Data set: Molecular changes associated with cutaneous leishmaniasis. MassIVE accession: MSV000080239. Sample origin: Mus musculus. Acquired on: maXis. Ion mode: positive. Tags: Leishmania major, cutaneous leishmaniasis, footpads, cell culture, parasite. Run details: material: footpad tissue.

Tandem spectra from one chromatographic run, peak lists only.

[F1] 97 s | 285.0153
- tall (>30%): 188.0725, 146.0613, 118.0666
- medium (10-30%): 205.1005, 170.0598, 159.0942, 144.0823, 143.0744, 142.0651, 134.9795, 132.0822, 128.9869, 117.0571, 115.0536

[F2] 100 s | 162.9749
- tall (>30%): 84.9608
- medium (10-30%): 102.9677
- short (<10%): 123.9900, 119.0838, 118.9827, 100.9461, 85.0616, 85.0473, 84.0463

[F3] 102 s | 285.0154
- tall (>30%): 188.0713, 146.0605, 144.0809, 119.0705, 118.0658
- medium (10-30%): 205.0961, 189.0739, 170.0594, 159.0938, 147.0627, 143.0743, 134.9789, 133.0834, 132.0801

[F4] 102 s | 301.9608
- tall (>30%): 150.9508, 134.9595, 120.0799
- medium (10-30%): 222.9706, 190.9633, 188.0759, 166.0857, 162.9716, 152.9647, 144.9657, 132.9391, 122.9379, 117.9351, 102.9303

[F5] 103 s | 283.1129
- tall (>30%): 188.0720, 146.0599, 118.0652
- medium (10-30%): 144.0824, 143.0734, 132.0808, 115.0567
- short (<10%): 205.1003, 189.0719, 170.0620, 160.0794, 152.9870, 134.9771, 117.0675

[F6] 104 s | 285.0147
- tall (>30%): 188.0707, 170.0616, 146.0603, 144.0812, 143.0741, 132.0816, 118.0668
- medium (10-30%): 205.0950, 159.0916, 147.0643, 134.9772, 130.0631, 117.0584, 115.0547

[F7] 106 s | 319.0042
- tall (>30%): 84.9592
- medium (10-30%): 180.9869, 162.9733, 102.9693, 86.0986
- short (<10%): 240.9882, 157.0104, 154.9502, 134.9807, 134.9563, 130.9566, 120.9826, 118.9246, 84.0810

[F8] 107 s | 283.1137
- tall (>30%): 188.0691, 146.0601, 132.0800, 118.0659
- medium (10-30%): 189.0752, 145.0883, 144.0804, 143.0691, 142.0657, 134.9742, 134.9569, 116.9643, 115.0545, 91.0548

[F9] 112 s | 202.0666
- tall (>30%): 123.0556
- medium (10-30%): 84.9600, 80.0506
- short (<10%): 146.0606, 143.0700, 142.0652, 130.0659, 128.0405, 127.0328, 118.0629, 115.0608, 86.0941, 81.0528, 78.0328

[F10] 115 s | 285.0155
- tall (>30%): 188.0757, 146.0607, 118.0648
- medium (10-30%): 242.8521, 189.0830, 188.9231, 170.0624, 160.0997, 144.0794, 134.9816, 117.0592, 115.0594, 86.0976, 84.9537

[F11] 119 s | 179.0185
- tall (>30%): 101.0033, 97.0090, 79.0210
- medium (10-30%): 145.0534, 134.9542, 127.0092, 120.0794, 117.9999, 117.0030, 110.9896, 95.0115, 91.0542, 86.0319, 84.9610

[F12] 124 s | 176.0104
- tall (>30%): 95.0089
- medium (10-30%): 125.0135, 116.0051, 104.0152, 86.0036, 84.9600, 76.9986
- short (<10%): 172.9583, 151.9418, 116.0755, 108.9960, 100.9899, 97.9923, 78.9993

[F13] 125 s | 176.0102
- tall (>30%): 95.0105, 86.0041
- medium (10-30%): 125.0119, 116.0050, 104.0167, 84.9597, 76.9981
- short (<10%): 154.9479, 126.0084, 102.9727, 100.9940, 96.0135, 95.0772, 86.9935

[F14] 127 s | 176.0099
- tall (>30%): 116.0065, 95.0092, 86.0042
- medium (10-30%): 125.0107, 104.0147, 84.9589, 77.0001
- short (<10%): 135.0061, 106.9991, 101.0067, 97.9913, 97.0065, 96.0137, 79.0250

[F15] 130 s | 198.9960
- tall (>30%): 123.0553
- medium (10-30%): 128.9303, 127.0320, 118.9834, 99.9220
- short (<10%): 174.9732, 158.9725, 156.9940, 120.9538, 110.0601, 109.9757, 106.0289, 102.0557, 84.9578

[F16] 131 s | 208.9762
- tall (>30%): 86.0969
- medium (10-30%): 164.1157, 155.1334, 153.9543, 150.9578, 148.0900, 134.9211, 132.1066, 119.0887, 97.0648, 95.0476, 84.9598, 81.0197, 79.0221

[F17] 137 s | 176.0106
- tall (>30%): 95.0086, 86.0044
- medium (10-30%): 125.0106, 116.0044, 104.0148, 91.0541
- short (<10%): 129.0113, 119.0487, 118.0010, 116.9996, 108.9962, 107.0005, 96.0106, 76.9988

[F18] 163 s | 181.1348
- tall (>30%): 156.1387, 83.0496
- medium (10-30%): 165.1266, 116.9721, 95.0884
- short (<10%): 150.0522, 141.1027, 125.0608, 123.1068, 120.0828, 119.0868, 110.0318, 103.0551, 79.0531

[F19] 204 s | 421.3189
- tall (>30%): 376.2596
- medium (10-30%): 377.2630, 302.1868, 292.2028, 209.1294, 208.1442
- short (<10%): 394.2695, 293.1874, 275.1743, 218.1288, 210.1329, 191.1178, 126.0540, 125.0717

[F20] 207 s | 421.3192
- tall (>30%): 376.2611
- medium (10-30%): 377.2641, 302.1884, 293.1872, 292.2051, 209.1298
- short (<10%): 421.3188, 378.2746, 358.2495, 275.1743, 260.1517, 218.1295, 208.1444, 125.0721

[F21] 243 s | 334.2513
- tall (>30%): 95.0857, 91.0538, 81.0702
- medium (10-30%): 332.3349, 280.2574, 263.2378, 245.2256, 240.2727, 184.0701, 133.1000, 125.0017, 105.0694, 86.0955, 79.0568

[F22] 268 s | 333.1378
- tall (>30%): 185.0110, 170.9949, 169.0156, 166.9946, 164.9979, 155.0023, 153.9918, 140.9846, 131.0008, 128.9857, 116.9870, 91.0549, 79.0545, 79.0224

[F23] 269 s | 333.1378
- tall (>30%): 169.0173, 168.9841, 167.0030, 153.9938, 152.9791, 146.9966, 140.9862, 131.0017, 129.9884, 116.9858, 79.0546, 79.0191
- medium (10-30%): 134.9917, 81.0704

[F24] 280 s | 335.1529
- tall (>30%): 189.0069, 185.0131, 174.9908, 169.0059, 167.0097, 143.0002, 140.9846, 131.0023, 116.9846
- medium (10-30%): 225.0384, 157.0165, 153.9905, 142.9793, 79.0548

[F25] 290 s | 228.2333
- tall (>30%): 228.2296
- medium (10-30%): 84.0818
- short (<10%): 165.9756, 160.9543, 137.0932, 131.0022, 129.9955, 128.9361, 126.9671, 118.9664, 115.9628, 85.0284, 82.0718, 76.9320

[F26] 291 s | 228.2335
- tall (>30%): 228.2360
- medium (10-30%): 159.1184, 114.9623
- short (<10%): 210.2161, 192.0079, 175.0127, 160.9914, 115.9654, 98.0681, 94.0623, 92.9758, 84.0468, 74.9533, 74.9381

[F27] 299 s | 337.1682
- tall (>30%): 189.0057, 184.9862, 174.9895, 170.9928, 167.0011, 157.0175, 154.9999, 143.0002, 140.9837, 131.0000, 116.9840, 81.0716
- medium (10-30%): 168.9971, 159.0083

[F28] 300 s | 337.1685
- tall (>30%): 190.9993, 189.0050, 174.9898, 170.9961, 167.0124, 154.9991, 149.0121, 144.9973, 143.0019, 131.0000
- medium (10-30%): 184.9865, 165.0006, 153.9945, 152.9904

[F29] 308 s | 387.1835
- tall (>30%): 178.9992, 176.9925, 171.0137, 167.0001, 157.0158, 153.9901, 140.9851, 131.0036, 116.9858
- medium (10-30%): 225.0502, 189.0040, 174.9945, 168.9789, 146.9923

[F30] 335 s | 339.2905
- tall (>30%): 298.3107
- medium (10-30%): 255.0470, 225.0475, 201.0015, 165.1303, 156.9852, 140.9885, 135.9571, 130.9802, 128.1067, 106.9646, 93.0740, 86.0622, 81.0707

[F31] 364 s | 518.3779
- tall (>30%): 417.2556, 361.1939, 305.1310, 249.0682
- medium (10-30%): 473.3190, 418.2574, 362.1983, 306.1345, 173.0368
- short (<10%): 518.3753, 474.3226, 250.0723, 184.0736, 147.1167

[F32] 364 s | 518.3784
- tall (>30%): 361.1924, 305.1309, 249.0666
- medium (10-30%): 473.3179, 417.2559, 306.1313, 250.0700, 173.0360
- short (<10%): 474.3211, 418.2562, 362.1993, 184.0735, 147.1158, 86.0976

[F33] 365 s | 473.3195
- tall (>30%): 361.1974, 249.0688
- medium (10-30%): 305.1316, 173.0387
- short (<10%): 417.2573, 362.1932, 274.0985, 250.0726, 163.0713, 147.1118, 134.0598, 132.9769, 132.0940, 105.0705

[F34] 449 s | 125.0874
- tall (>30%): 125.0908, 83.0621, 81.0526
- medium (10-30%): 107.0549, 100.9488, 97.0738, 80.0482, 79.0285
